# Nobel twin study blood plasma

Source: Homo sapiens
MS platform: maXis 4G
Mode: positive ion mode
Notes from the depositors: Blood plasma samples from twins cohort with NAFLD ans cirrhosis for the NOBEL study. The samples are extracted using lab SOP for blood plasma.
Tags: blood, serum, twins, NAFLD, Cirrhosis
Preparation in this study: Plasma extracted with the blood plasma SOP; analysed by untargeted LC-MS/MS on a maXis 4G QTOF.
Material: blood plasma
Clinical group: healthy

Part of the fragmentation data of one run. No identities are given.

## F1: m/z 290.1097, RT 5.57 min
vs [> 50 %] at m/z 98.974 / 165.094.
s [20–50 %] at m/z 124.991 / 128.985 / 141.019 / 149.096 / 156.065 / 170.997 / 175.106 / 177.089 / 190.985 / 191.105 / 203.109 / 205.120 / 211.087 / 233.000 / 239.097 / 281.105.

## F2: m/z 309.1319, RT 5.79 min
vs [> 50 %] at m/z 309.132.
m [5–20 %] at m/z 80.946 / 81.067 / 133.997 / 145.103 / 184.071 / 192.023 / 209.187 / 219.090 / 220.093 / 223.982 / 229.018 / 258.869 / 265.891 / 275.199 / 276.013 / 288.928 / 297.036.

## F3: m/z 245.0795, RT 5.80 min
vs [> 50 %] at m/z 245.081.
m [5–20 %] at m/z 81.070 / 125.985 / 133.977 / 161.011 / 169.091 / 185.091 / 197.999 / 203.060 / 229.858 / 237.009 / 243.054.
w [≤ 5 %] at m/z 127.885 / 143.955.

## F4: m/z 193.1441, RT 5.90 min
vs [> 50 %] at m/z 82.932 / 83.021 / 83.074 / 84.960 / 94.050 / 107.049 / 111.999 / 119.052 / 135.038 / 135.119 / 140.989 / 152.961 / 158.055 / 170.985 / 193.145.
s [20–50 %] at m/z 81.894 / 95.083 / 138.028.

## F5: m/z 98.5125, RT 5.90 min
vs [> 50 %] at m/z 87.004 / 88.003.
s [20–50 %] at m/z 79.000 / 96.010 / 97.010.
m [5–20 %] at m/z 86.973 / 88.022 / 94.029.

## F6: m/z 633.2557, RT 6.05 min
vs [> 50 %] at m/z 633.255.
s [20–50 %] at m/z 299.138.
m [5–20 %] at m/z 240.126 / 255.115 / 257.132 / 300.141 / 327.131.
w [≤ 5 %] at m/z 211.085 / 217.093 / 225.103 / 226.110 / 239.118 / 253.133 / 283.108 / 285.124 / 301.145 / 429.164 / 515.236.

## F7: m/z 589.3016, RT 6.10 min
vs [> 50 %] at m/z 180.103 / 301.155.
s [20–50 %] at m/z 181.105 / 343.166 / 466.237.
m [5–20 %] at m/z 123.069 / 164.073 / 192.881 / 209.065 / 211.120 / 263.141 / 302.150 / 345.201 / 354.928 / 431.234 / 467.234 / 488.278 / 529.210.

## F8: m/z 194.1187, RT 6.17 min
vs [> 50 %] at m/z 194.118.
s [20–50 %] at m/z 135.043.
m [5–20 %] at m/z 98.988 / 100.989 / 105.068 / 109.100 / 125.963 / 132.895 / 147.114 / 151.076 / 151.160 / 152.967 / 164.082 / 170.977 / 183.070.

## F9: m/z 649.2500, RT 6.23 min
vs [> 50 %] at m/z 299.142 / 649.253.
s [20–50 %] at m/z 240.123 / 300.147.
m [5–20 %] at m/z 119.043 / 189.096 / 198.114 / 215.102 / 228.112 / 244.964 / 281.076 / 293.172 / 315.097 / 326.131 / 430.158 / 558.305 / 581.592 / 641.280.

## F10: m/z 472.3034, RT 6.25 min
vs [> 50 %] at m/z 472.301.
m [5–20 %] at m/z 111.081 / 151.986 / 210.920 / 211.926 / 221.118 / 227.006 / 291.118 / 295.238 / 310.144 / 319.136 / 345.156 / 369.687 / 394.949 / 395.213 / 408.252 / 413.844 / 428.193.

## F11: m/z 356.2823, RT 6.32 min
vs [> 50 %] at m/z 356.281.
s [20–50 %] at m/z 85.028.
m [5–20 %] at m/z 144.102 / 297.205.
w [≤ 5 %] at m/z 121.106 / 137.097 / 159.112 / 181.012 / 183.123 / 187.108 / 213.093 / 229.077 / 255.179 / 283.151 / 293.175 / 295.156 / 311.270 / 339.205.

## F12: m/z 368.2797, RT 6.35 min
vs [> 50 %] at m/z 368.282.
s [20–50 %] at m/z 85.028.
m [5–20 %] at m/z 308.126.
w [≤ 5 %] at m/z 107.089 / 119.087 / 130.887 / 133.094 / 160.962 / 189.159 / 241.064 / 281.110 / 286.808 / 307.209 / 310.127 / 313.221 / 324.953 / 339.875 / 366.130.

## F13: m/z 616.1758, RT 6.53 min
vs [> 50 %] at m/z 498.150 / 616.180.
s [20–50 %] at m/z 497.138 / 557.164.
m [5–20 %] at m/z 121.101 / 123.998 / 210.920 / 227.017 / 232.929 / 247.938 / 265.826 / 404.088 / 405.089 / 483.119 / 499.141 / 503.705 / 540.000 / 558.166.

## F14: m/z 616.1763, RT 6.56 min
vs [> 50 %] at m/z 616.181.
s [20–50 %] at m/z 498.148 / 557.163.
m [5–20 %] at m/z 497.135 / 499.152 / 500.171 / 558.166 / 614.187.
w [≤ 5 %] at m/z 119.087 / 167.161 / 231.117 / 260.199 / 274.924 / 340.845 / 454.087 / 455.177 / 483.129 / 547.724.

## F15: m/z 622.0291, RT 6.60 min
vs [> 50 %] at m/z 622.027.
m [5–20 %] at m/z 245.934 / 290.922 / 331.952 / 477.987 / 540.001.
w [≤ 5 %] at m/z 164.954 / 227.936 / 246.989 / 248.917 / 267.938 / 272.937 / 289.945 / 292.935 / 413.974 / 427.246 / 475.997 / 558.014.

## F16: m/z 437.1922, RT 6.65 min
vs [> 50 %] at m/z 107.972 / 123.116 / 158.998 / 172.106 / 184.074 / 191.006 / 211.073 / 227.091 / 235.171 / 237.943 / 248.903 / 259.159 / 266.896 / 298.953 / 361.955 / 382.024 / 384.758 / 429.267.

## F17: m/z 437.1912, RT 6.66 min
vs [> 50 %] at m/z 437.192.
m [5–20 %] at m/z 105.070 / 152.971 / 196.856 / 199.020 / 226.931 / 240.065 / 251.123 / 258.057 / 259.170 / 265.175 / 284.167 / 306.984 / 344.790 / 399.015 / 400.276 / 417.227 / 434.849.

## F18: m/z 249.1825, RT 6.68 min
vs [> 50 %] at m/z 249.186.
m [5–20 %] at m/z 79.045 / 84.961 / 100.991 / 105.933 / 107.086 / 125.087 / 131.086 / 144.032 / 168.863 / 191.008 / 215.009 / 225.115 / 227.125 / 230.898 / 236.084 / 240.950 / 246.090.

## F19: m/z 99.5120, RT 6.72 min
vs [> 50 %] at m/z 97.010.
s [20–50 %] at m/z 85.022 / 87.004 / 88.004 / 98.008.
m [5–20 %] at m/z 78.000 / 82.037 / 89.002 / 94.027 / 96.030 / 97.030.

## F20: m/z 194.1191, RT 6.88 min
vs [> 50 %] at m/z 194.118.
m [5–20 %] at m/z 77.012 / 81.070 / 82.943 / 98.978 / 109.103 / 128.953 / 135.049 / 138.066 / 139.110 / 149.958 / 152.975 / 157.008 / 158.970 / 167.063 / 169.943 / 187.066 / 189.050.

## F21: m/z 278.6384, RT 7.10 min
vs [> 50 %] at m/z 81.069 / 133.065 / 136.932 / 147.118 / 151.016 / 151.077 / 156.005 / 161.110 / 166.976 / 167.063 / 173.980 / 184.071 / 199.147 / 224.030 / 236.980 / 237.070 / 251.081 / 258.860.

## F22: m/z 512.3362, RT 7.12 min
vs [> 50 %] at m/z 512.338.
s [20–50 %] at m/z 104.107 / 184.074.
m [5–20 %] at m/z 125.001 / 135.045 / 196.113 / 233.075 / 235.137 / 262.262 / 305.955 / 314.014 / 337.089 / 361.283 / 507.495.
w [≤ 5 %] at m/z 82.945 / 258.108 / 302.162 / 456.493.

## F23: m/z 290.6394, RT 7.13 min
vs [> 50 %] at m/z 104.107 / 184.072 / 240.102.
s [20–50 %] at m/z 93.069 / 105.069 / 124.998 / 131.089 / 192.960 / 198.973 / 210.970.
m [5–20 %] at m/z 79.052 / 121.103 / 136.932 / 139.008 / 162.946 / 180.961 / 261.107 / 289.089.

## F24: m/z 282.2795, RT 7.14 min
vs [> 50 %] at m/z 282.278.
m [5–20 %] at m/z 101.059 / 123.113 / 133.069 / 148.970 / 155.971 / 156.988 / 158.154 / 158.969 / 184.074 / 202.985 / 209.060 / 236.879 / 247.949 / 253.087 / 257.217 / 261.143 / 278.950.

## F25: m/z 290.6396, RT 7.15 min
vs [> 50 %] at m/z 95.083 / 104.109 / 162.951 / 180.957 / 184.074 / 240.097 / 255.000 / 265.132.
s [20–50 %] at m/z 98.036 / 115.053 / 119.086 / 151.149 / 192.945 / 198.975 / 208.033 / 262.898 / 266.858 / 283.140.

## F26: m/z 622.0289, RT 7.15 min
vs [> 50 %] at m/z 622.027.
s [20–50 %] at m/z 558.018.
m [5–20 %] at m/z 104.109 / 227.927 / 245.937 / 247.927 / 329.963 / 393.978 / 540.012.
w [≤ 5 %] at m/z 228.908 / 243.936 / 269.873 / 289.949 / 413.971 / 455.982 / 477.977 / 505.244 / 526.313.

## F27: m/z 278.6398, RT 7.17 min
vs [> 50 %] at m/z 85.086 / 123.043 / 123.117 / 137.132 / 167.030 / 221.163 / 239.970 / 240.095 / 244.036.
s [20–50 %] at m/z 104.109 / 131.011 / 155.975 / 180.961 / 184.067 / 207.099 / 248.995 / 251.950 / 272.165.

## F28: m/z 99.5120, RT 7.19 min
vs [> 50 %] at m/z 97.010.
s [20–50 %] at m/z 87.003.
m [5–20 %] at m/z 77.987 / 77.997 / 79.997 / 83.938 / 88.007 / 89.002 / 89.938 / 96.008.
w [≤ 5 %] at m/z 78.997.

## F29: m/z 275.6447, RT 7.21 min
vs [> 50 %] at m/z 184.077 / 240.099.
s [20–50 %] at m/z 93.066 / 95.088 / 137.133 / 159.987 / 170.919 / 214.938 / 237.999 / 246.116 / 259.163 / 270.982 / 274.018 / 274.090.
m [5–20 %] at m/z 81.069 / 167.035 / 172.952 / 223.993.

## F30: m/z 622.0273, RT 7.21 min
vs [> 50 %] at m/z 622.030.
m [5–20 %] at m/z 104.107 / 227.927 / 229.921 / 331.952 / 333.946 / 413.980 / 475.995 / 540.001 / 558.021.
w [≤ 5 %] at m/z 186.967 / 226.933 / 244.932 / 245.937 / 268.924 / 281.277 / 288.934 / 329.956.

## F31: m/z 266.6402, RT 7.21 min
vs [> 50 %] at m/z 104.106 / 184.073.
s [20–50 %] at m/z 86.097 / 112.992 / 136.933 / 162.947 / 240.107.
m [5–20 %] at m/z 113.057 / 118.914 / 122.095 / 133.099 / 156.887 / 163.953 / 167.045 / 180.959 / 181.019 / 186.881 / 189.126.

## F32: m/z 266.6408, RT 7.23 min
vs [> 50 %] at m/z 95.087 / 104.109 / 118.920 / 130.024 / 130.999 / 133.065 / 167.047 / 174.900 / 180.958 / 184.836 / 192.960 / 210.966 / 220.909 / 223.169 / 226.941 / 231.213.
s [20–50 %] at m/z 184.970 / 209.941.

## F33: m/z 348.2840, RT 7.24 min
vs [> 50 %] at m/z 348.281.
s [20–50 %] at m/z 102.090 / 255.231 / 312.294.
m [5–20 %] at m/z 123.116 / 139.075 / 173.097 / 250.826 / 256.240 / 264.805 / 292.891 / 298.240 / 302.195 / 304.213.
w [≤ 5 %] at m/z 166.998 / 179.849 / 268.108 / 324.211.

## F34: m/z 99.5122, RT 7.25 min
vs [> 50 %] at m/z 97.009.
s [20–50 %] at m/z 87.004.
m [5–20 %] at m/z 79.995 / 83.997 / 88.003 / 94.030 / 97.033 / 98.006.
w [≤ 5 %] at m/z 89.000.

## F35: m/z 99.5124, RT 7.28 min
vs [> 50 %] at m/z 88.004 / 97.009.
s [20–50 %] at m/z 96.008.
m [5–20 %] at m/z 78.001 / 78.998 / 83.998 / 87.005 / 91.896 / 98.009.

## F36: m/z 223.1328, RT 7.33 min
vs [> 50 %] at m/z 223.135.
s [20–50 %] at m/z 135.042 / 167.073.
m [5–20 %] at m/z 99.081 / 115.007 / 123.045 / 141.971 / 153.958 / 159.964 / 161.095 / 168.071 / 179.065 / 180.108 / 188.073 / 193.118 / 199.097 / 210.022 / 210.957.

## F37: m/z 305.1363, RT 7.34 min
vs [> 50 %] at m/z 305.134.
m [5–20 %] at m/z 96.015 / 121.065 / 134.964 / 135.923 / 158.994 / 174.987 / 181.088 / 193.040 / 200.857 / 202.107 / 222.811 / 222.872 / 227.911 / 244.214 / 266.918 / 270.146 / 302.886.

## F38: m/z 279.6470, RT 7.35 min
vs [> 50 %] at m/z 240.100.
s [20–50 %] at m/z 181.028 / 184.072 / 241.102.
m [5–20 %] at m/z 86.096 / 104.106 / 112.991 / 118.920 / 125.000 / 136.933 / 154.941 / 162.946 / 166.058 / 167.046 / 223.133 / 231.113 / 263.129 / 271.144.

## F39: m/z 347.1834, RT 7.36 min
vs [> 50 %] at m/z 347.183.
m [5–20 %] at m/z 102.091 / 103.093 / 105.070 / 123.118 / 124.068 / 128.106 / 139.886 / 143.094 / 150.102 / 184.057 / 191.181 / 221.191 / 240.099 / 255.233 / 267.207 / 295.129 / 298.239.

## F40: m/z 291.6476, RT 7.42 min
vs [> 50 %] at m/z 249.185.
s [20–50 %] at m/z 125.001 / 184.075 / 240.101.
m [5–20 %] at m/z 86.095 / 104.109 / 162.948 / 167.044 / 180.960 / 198.966 / 203.103 / 217.122 / 233.152 / 241.105 / 250.186 / 259.169 / 267.092 / 275.196.

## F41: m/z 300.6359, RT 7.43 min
vs [> 50 %] at m/z 104.106 / 184.073.
s [20–50 %] at m/z 91.922 / 117.073 / 125.002 / 169.000 / 196.924 / 214.942 / 231.924 / 235.030 / 240.103 / 249.046 / 283.279 / 290.138.
m [5–20 %] at m/z 100.933 / 146.992 / 181.023 / 199.026.

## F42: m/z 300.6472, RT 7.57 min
vs [> 50 %] at m/z 184.072 / 291.131.
s [20–50 %] at m/z 98.071 / 105.071 / 177.030 / 185.079 / 188.984 / 205.021 / 214.989 / 237.159 / 240.102 / 247.103 / 258.946 / 273.007 / 281.886 / 283.201 / 294.103 / 296.053.

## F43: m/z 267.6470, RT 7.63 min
vs [> 50 %] at m/z 184.074 / 240.099.
m [5–20 %] at m/z 81.069 / 104.107 / 118.920 / 125.002 / 135.920 / 136.926 / 139.032 / 162.945 / 166.066 / 167.041 / 172.950 / 180.956 / 181.025 / 210.964 / 240.027 / 241.104.

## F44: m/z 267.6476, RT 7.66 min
vs [> 50 %] at m/z 240.103.
s [20–50 %] at m/z 86.097 / 136.931 / 184.075.
m [5–20 %] at m/z 84.092 / 95.089 / 105.113 / 130.028 / 131.003 / 133.065 / 135.926 / 148.087 / 154.939 / 162.941 / 167.040 / 221.153 / 236.936 / 244.083.

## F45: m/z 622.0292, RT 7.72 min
vs [> 50 %] at m/z 622.028.
m [5–20 %] at m/z 228.916 / 243.940 / 245.937 / 247.932 / 262.064 / 269.935 / 270.921 / 290.003 / 329.969 / 353.955 / 373.967 / 377.042 / 475.991 / 487.278 / 541.008 / 558.022 / 619.442.

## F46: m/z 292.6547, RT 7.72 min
vs [> 50 %] at m/z 104.108 / 125.001 / 240.097.
s [20–50 %] at m/z 81.070 / 86.097 / 95.046 / 123.043 / 133.923 / 162.945 / 184.066 / 233.192 / 235.168 / 238.001 / 239.177 / 241.105 / 248.200 / 275.201 / 289.139.

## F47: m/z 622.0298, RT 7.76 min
vs [> 50 %] at m/z 622.031.
m [5–20 %] at m/z 184.071 / 248.007 / 274.932 / 413.977 / 540.007.
w [≤ 5 %] at m/z 102.091 / 259.017 / 264.268 / 289.950 / 313.289 / 349.972 / 381.164 / 468.695 / 520.495 / 558.023 / 618.934 / 619.250.

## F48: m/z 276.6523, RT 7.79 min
vs [> 50 %] at m/z 104.107 / 184.074.
s [20–50 %] at m/z 109.098 / 112.991 / 125.001 / 130.999 / 149.014 / 154.948 / 167.045 / 180.955 / 221.130 / 236.979 / 240.101 / 244.025 / 255.998 / 272.985 / 275.139.
m [5–20 %] at m/z 158.036.

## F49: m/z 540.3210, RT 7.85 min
vs [> 50 %] at m/z 184.073 / 540.318.
s [20–50 %] at m/z 104.107 / 124.999 / 166.065.
m [5–20 %] at m/z 180.957 / 181.021 / 313.271 / 339.285 / 485.256 / 507.487 / 528.348.
w [≤ 5 %] at m/z 105.106 / 162.947 / 258.107 / 363.227 / 478.326 / 498.521.

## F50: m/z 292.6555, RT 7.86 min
vs [> 50 %] at m/z 104.108 / 184.073 / 240.099.
s [20–50 %] at m/z 95.084 / 112.989 / 125.000 / 166.067 / 192.961 / 258.038.
m [5–20 %] at m/z 94.076 / 114.958 / 163.016 / 164.150 / 209.925 / 217.097 / 225.052 / 236.887 / 277.182.

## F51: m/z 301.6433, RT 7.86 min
vs [> 50 %] at m/z 184.073 / 240.100.
m [5–20 %] at m/z 86.097 / 104.110 / 118.923 / 124.999 / 162.943 / 181.028 / 185.024 / 185.075 / 241.109 / 243.125 / 258.108 / 270.962 / 277.125 / 281.157 / 289.862 / 300.143.

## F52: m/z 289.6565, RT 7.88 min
vs [> 50 %] at m/z 240.101.
s [20–50 %] at m/z 125.000 / 184.072.
m [5–20 %] at m/z 104.108 / 121.099 / 131.001 / 135.920 / 143.002 / 170.995 / 173.022 / 176.987 / 181.027 / 189.008 / 213.002 / 238.088 / 241.106 / 274.992 / 288.139.

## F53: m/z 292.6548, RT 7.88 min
vs [> 50 %] at m/z 86.098 / 125.002 / 184.074.
s [20–50 %] at m/z 94.040 / 95.084 / 104.109 / 142.976 / 149.009 / 153.000 / 162.942 / 198.090 / 205.032 / 240.105 / 240.122 / 247.117 / 256.023 / 266.913 / 274.991.

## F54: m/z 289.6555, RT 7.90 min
vs [> 50 %] at m/z 240.097.
s [20–50 %] at m/z 86.097 / 180.959 / 184.048 / 184.073 / 189.008 / 281.140.
m [5–20 %] at m/z 124.998 / 139.006 / 143.012 / 174.033 / 177.167 / 213.927 / 231.928 / 239.110 / 256.002 / 267.283 / 286.155.

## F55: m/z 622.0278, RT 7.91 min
vs [> 50 %] at m/z 622.030.
m [5–20 %] at m/z 309.955 / 329.962 / 331.953 / 558.022.
w [≤ 5 %] at m/z 155.009 / 176.013 / 212.919 / 215.996 / 228.907 / 233.081 / 254.933 / 290.003 / 349.963 / 452.264 / 477.994 / 539.969 / 620.248.

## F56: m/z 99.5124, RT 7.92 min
vs [> 50 %] at m/z 97.010.
s [20–50 %] at m/z 88.003 / 89.005 / 98.006.
m [5–20 %] at m/z 77.999 / 79.001 / 79.997 / 85.020 / 87.005 / 88.024.

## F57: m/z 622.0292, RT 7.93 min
vs [> 50 %] at m/z 622.030.
m [5–20 %] at m/z 184.078 / 203.994 / 245.938 / 363.286 / 455.987 / 540.006.
w [≤ 5 %] at m/z 121.985 / 146.116 / 246.921 / 256.017 / 287.942 / 299.824 / 311.952 / 415.973 / 476.230 / 542.308 / 559.674.

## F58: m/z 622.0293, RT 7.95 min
vs [> 50 %] at m/z 622.030.
s [20–50 %] at m/z 540.007.
m [5–20 %] at m/z 265.946 / 274.934 / 286.952 / 287.945 / 311.946 / 363.293 / 393.972 / 558.017.
w [≤ 5 %] at m/z 105.001 / 225.938 / 229.917 / 329.963 / 417.695 / 455.981 / 463.258 / 586.501.

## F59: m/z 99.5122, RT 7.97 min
vs [> 50 %] at m/z 97.009.
s [20–50 %] at m/z 88.003 / 89.002.
m [5–20 %] at m/z 87.004.
w [≤ 5 %] at m/z 84.945.

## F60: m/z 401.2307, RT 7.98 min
vs [> 50 %] at m/z 401.231.
m [5–20 %] at m/z 159.116 / 174.853 / 184.073 / 216.092 / 217.002 / 231.034 / 293.157 / 327.125 / 333.281 / 342.042 / 345.861 / 361.656 / 371.245 / 378.056 / 383.171 / 399.248 / 399.332.
